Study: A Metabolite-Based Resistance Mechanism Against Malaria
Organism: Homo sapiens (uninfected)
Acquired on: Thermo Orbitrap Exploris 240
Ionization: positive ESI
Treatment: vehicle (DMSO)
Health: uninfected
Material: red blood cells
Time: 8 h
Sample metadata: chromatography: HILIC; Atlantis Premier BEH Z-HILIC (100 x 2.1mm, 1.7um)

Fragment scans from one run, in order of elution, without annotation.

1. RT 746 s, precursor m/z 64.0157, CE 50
strong (>30%): 52.920 55.021

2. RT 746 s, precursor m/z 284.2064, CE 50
strong (>30%): 54.066 55.944 71.939 83.072 84.980 88.947 91.064 109.051 109.060 119.847 138.987 152.138 162.122 166.103 180.057 206.240 215.264 230.844

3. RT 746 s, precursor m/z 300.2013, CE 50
strong (>30%): 50.796 59.882 80.502 89.060 94.308 99.907 103.475 116.337 162.472 196.999

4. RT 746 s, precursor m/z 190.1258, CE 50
strong (>30%): 59.204 59.652 61.374 65.874 82.763 134.064 177.816 190.128

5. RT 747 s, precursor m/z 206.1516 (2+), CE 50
strong (>30%): 84.081 206.152
medium (5-30%): 58.065 60.081 67.348 70.065 70.318 121.218 184.157 241.154 254.229 273.481 289.709 371.593

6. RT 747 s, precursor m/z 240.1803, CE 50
strong (>30%): 89.060 98.083 132.120 158.003 177.227

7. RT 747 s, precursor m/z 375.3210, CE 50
strong (>30%): 73.751 197.855 226.319

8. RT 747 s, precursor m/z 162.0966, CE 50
strong (>30%): 115.088
medium (5-30%): 65.544 99.279

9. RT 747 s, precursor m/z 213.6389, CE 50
strong (>30%): 53.753 58.065 58.894

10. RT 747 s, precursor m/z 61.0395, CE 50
strong (>30%): 61.039 61.048

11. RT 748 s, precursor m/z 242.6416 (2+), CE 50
strong (>30%): 58.065 84.081 88.039 240.171 242.641 306.218
medium (5-30%): 67.054 74.024 98.078 116.034 128.107 134.045 153.613 185.129 195.149 334.213 351.238 369.249

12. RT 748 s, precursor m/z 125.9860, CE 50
strong (>30%): 84.959 108.044
medium (5-30%): 122.984

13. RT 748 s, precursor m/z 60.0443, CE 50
strong (>30%): 43.018 60.044
weak (<5%): 42.034 44.025 49.590 56.878

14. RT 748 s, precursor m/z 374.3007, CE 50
strong (>30%): 89.041 143.964 185.085 240.916

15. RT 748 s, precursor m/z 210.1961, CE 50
strong (>30%): 48.255 73.321 92.619 94.225 96.820 107.362 116.792 135.872 139.123

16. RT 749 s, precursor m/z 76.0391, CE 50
strong (>30%): 46.365 48.116 50.036 76.039

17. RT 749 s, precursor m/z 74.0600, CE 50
strong (>30%): 46.065
medium (5-30%): 74.060

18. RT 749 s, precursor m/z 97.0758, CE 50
strong (>30%): 97.076
medium (5-30%): 45.889

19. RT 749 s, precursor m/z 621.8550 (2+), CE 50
strong (>30%): 501.377 679.338

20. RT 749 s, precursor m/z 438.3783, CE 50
strong (>30%): 89.060 123.137 171.913 179.992 399.277 429.727

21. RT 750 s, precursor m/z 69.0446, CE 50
strong (>30%): 69.045
medium (5-30%): 51.815

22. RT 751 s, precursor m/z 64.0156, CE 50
strong (>30%): 41.285 41.524 44.252 44.295 45.118

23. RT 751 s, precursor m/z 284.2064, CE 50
strong (>30%): 51.288 57.124 57.178 65.786 71.632 84.115 155.853 188.754

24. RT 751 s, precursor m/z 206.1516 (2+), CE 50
strong (>30%): 58.065 206.151
medium (5-30%): 54.283 70.065 84.081 156.447 213.260 363.530

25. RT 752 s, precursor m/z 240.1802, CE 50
strong (>30%): 55.473 76.755 91.162 100.329

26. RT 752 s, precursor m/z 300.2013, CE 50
strong (>30%): 54.887 59.841 68.366 77.205 88.990 168.032 219.190

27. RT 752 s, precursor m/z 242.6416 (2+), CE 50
strong (>30%): 58.065 84.081 88.039 153.612 240.171 306.217
medium (5-30%): 67.054 70.029 74.024 128.107 134.045 185.129 195.150 197.643 242.643 334.211 351.240 369.250

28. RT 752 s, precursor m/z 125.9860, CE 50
strong (>30%): 84.960 108.045
medium (5-30%): 43.658 63.769

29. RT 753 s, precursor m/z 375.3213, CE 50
strong (>30%): 56.455 235.297

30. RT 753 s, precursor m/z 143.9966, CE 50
strong (>30%): 72.081
medium (5-30%): 53.190 60.155 60.499 141.195

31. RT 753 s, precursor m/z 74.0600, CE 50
strong (>30%): 46.065
medium (5-30%): 74.060

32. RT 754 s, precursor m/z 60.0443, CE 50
strong (>30%): 43.018 60.044
weak (<5%): 40.530 42.034 45.927 50.991 56.044

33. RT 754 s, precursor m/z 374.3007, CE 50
strong (>30%): 51.587 67.273 73.804 83.649 292.057 359.698

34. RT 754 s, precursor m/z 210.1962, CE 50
strong (>30%): 74.817 82.038 83.342 94.499 112.640

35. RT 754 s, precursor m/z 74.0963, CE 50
strong (>30%): 74.096
medium (5-30%): 46.065

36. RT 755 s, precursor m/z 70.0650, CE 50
strong (>30%): 70.065
medium (5-30%): 42.884

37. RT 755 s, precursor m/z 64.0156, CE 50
strong (>30%): 40.257 40.785 40.967 43.294 43.539 43.849 45.343 45.469 45.482 45.770 46.011 47.235 48.608 49.007 54.016 54.281 55.848 62.414

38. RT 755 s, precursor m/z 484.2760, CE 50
strong (>30%): 58.065 84.081 227.772 484.275

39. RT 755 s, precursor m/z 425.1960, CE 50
strong (>30%): 76.083 95.976 172.885 190.020

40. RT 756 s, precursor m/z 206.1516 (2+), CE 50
strong (>30%): 58.065 84.081 206.152
medium (5-30%): 70.065 70.739 82.747 88.569 96.350 110.027 115.144 143.676

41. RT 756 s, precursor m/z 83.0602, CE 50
strong (>30%): 42.034 83.060

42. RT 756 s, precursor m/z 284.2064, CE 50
strong (>30%): 57.299 58.576 59.101 130.498 165.358 187.564

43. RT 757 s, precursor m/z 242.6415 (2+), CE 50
strong (>30%): 58.065 84.081 88.039 153.613 176.123 240.172
medium (5-30%): 60.025 60.494 112.548

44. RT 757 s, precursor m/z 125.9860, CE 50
strong (>30%): 45.520 55.471 79.842 84.959 86.445 92.145 108.045

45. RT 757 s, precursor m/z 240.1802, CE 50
strong (>30%): 52.048 54.143 146.919

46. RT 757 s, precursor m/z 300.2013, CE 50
strong (>30%): 59.546 79.281 85.427 89.060 144.280

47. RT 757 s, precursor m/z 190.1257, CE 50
strong (>30%): 51.908 54.045 57.070 61.890 78.001 88.023 170.889 190.129

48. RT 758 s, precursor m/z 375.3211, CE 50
strong (>30%): 57.446 148.991 150.786 250.253

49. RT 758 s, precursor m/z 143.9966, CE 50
strong (>30%): 72.081
medium (5-30%): 94.081 98.060

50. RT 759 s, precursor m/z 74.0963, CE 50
strong (>30%): 74.096
medium (5-30%): 46.065

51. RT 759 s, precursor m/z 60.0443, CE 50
strong (>30%): 43.018 60.044
weak (<5%): 42.034 50.478 52.938

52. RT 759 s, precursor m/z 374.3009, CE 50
strong (>30%): 69.668 69.982 98.936 239.537

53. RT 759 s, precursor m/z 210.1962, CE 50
strong (>30%): 52.724 77.478 106.871 138.323 139.123 207.472

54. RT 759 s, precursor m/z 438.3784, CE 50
strong (>30%): 108.031 202.976 204.879 336.971

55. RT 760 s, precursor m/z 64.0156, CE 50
strong (>30%): 42.238 43.683 45.345

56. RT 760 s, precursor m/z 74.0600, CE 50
strong (>30%): 46.065
medium (5-30%): 74.060

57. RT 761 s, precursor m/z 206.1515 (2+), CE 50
strong (>30%): 58.065 84.081 206.152
medium (5-30%): 76.869 271.731 408.682

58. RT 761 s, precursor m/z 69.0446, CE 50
strong (>30%): 69.045

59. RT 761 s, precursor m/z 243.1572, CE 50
strong (>30%): 84.044 84.081 101.933
medium (5-30%): 99.891

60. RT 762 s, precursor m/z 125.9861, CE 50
strong (>30%): 108.045
medium (5-30%): 48.901 52.025

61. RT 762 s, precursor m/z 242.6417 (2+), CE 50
strong (>30%): 56.127 56.234 58.065 65.718 71.214 73.622 84.081 88.040 89.193 89.972 108.441 124.077 200.442 260.046 327.846

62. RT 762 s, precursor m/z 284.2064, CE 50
strong (>30%): 53.492 56.857 65.046 94.635

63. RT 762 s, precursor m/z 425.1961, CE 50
strong (>30%): 95.060 219.072 313.708 354.844

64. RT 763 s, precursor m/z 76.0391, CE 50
strong (>30%): 76.039

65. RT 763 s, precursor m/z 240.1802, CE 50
strong (>30%): 65.759 69.246 81.717 119.254 142.937 229.251

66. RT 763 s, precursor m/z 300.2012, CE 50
strong (>30%): 57.180 62.632 71.879 80.408 93.633 170.312

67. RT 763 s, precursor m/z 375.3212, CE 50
strong (>30%): 62.826 65.451 90.593 165.693

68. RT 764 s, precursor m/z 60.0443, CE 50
strong (>30%): 43.018 60.044
weak (<5%): 42.034

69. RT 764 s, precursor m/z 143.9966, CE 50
strong (>30%): 72.081
medium (5-30%): 56.476

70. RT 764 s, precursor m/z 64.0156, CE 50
strong (>30%): 40.293 40.367 41.314 42.838 43.677 45.204 45.365 45.939 46.519 49.605 50.206 51.501 53.783 54.051 55.054 57.081 57.654 59.773

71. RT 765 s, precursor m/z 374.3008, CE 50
strong (>30%): 105.084 196.876 197.771 369.374

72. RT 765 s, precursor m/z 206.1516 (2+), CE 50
strong (>30%): 58.065 84.081 206.152
medium (5-30%): 57.977 68.852 75.472 135.918 290.996

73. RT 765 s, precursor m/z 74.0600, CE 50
strong (>30%): 46.065
medium (5-30%): 74.060

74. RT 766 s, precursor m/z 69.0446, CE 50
strong (>30%): 69.045
medium (5-30%): 44.267 61.766 62.512
